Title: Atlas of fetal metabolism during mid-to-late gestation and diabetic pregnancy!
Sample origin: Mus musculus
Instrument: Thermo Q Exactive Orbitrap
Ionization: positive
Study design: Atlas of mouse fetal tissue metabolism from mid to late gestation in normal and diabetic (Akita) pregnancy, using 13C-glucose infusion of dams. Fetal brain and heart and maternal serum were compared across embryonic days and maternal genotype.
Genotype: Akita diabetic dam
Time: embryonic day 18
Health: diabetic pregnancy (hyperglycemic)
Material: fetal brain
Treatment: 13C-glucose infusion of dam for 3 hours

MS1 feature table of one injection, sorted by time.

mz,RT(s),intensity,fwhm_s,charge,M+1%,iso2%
383.3264,124,9.3e4,59,-,-,-
314.3239,124,7.5e4,26,-,-,-
275.1054,124,6.0e4,29,-,-,-
381.2969,124,5.7e4,34,-,-,-
262.1919,124,4.3e4,29,-,-,-
146.1174,127,1.4e5,29,-,-,-
222.0791,127,6.2e4,42,-,-,-
251.1023,130,1.1e5,42,-,-,-
151.0963,130,1.0e5,32,-,-,-
168.1228,130,6.4e4,32,-,-,-
197.0933,130,5.7e4,23,-,-,-
123.0401,130,5.1e4,39,-,-,-
462.2972,130,4.0e4,13,-,-,-
193.1174,130,3.5e4,36,-,-,-
509.2784,130,3.5e4,19,-,-,-
192.2269,134,1.5e5,19,-,-,-
212.0140,134,1.2e5,55,-,-,-
173.1284,134,8.9e4,32,-,-,-
125.0709,134,8.4e4,50,-,-,-
130.0862,134,8.3e4,42,-,-,-
212.1051,134,7.4e4,32,-,-,-
382.1996,134,6.2e4,68,-,-,-
282.3089,134,5.3e4,16,-,-,-
209.0686,134,5.1e4,71,-,-,-
144.1018,134,4.8e4,48,-,-,-
162.1123,134,3.1e4,45,-,-,-
274.1757,134,2.4e4,71,-,-,-
138.0912,134,2.4e4,16,-,-,-
100.0760,137,1.3e5,29,-,-,-
445.1641,137,6.0e4,65,-,-,-
177.0318,137,5.6e4,39,-,-,-
134.0810,137,5.2e4,29,-,-,-
171.1203,137,3.7e4,36,-,-,-
768.5516,137,2.6e4,26,-,-,-
230.1020,137,2.1e4,23,-,-,-
208.1541,140,2.3e5,32,1,11,-
250.0505,140,1.9e5,97,-,-,-
180.0652,140,8.8e4,42,-,-,-
212.0812,140,3.8e4,68,-,-,-
236.0725,140,3.7e4,100,-,-,-
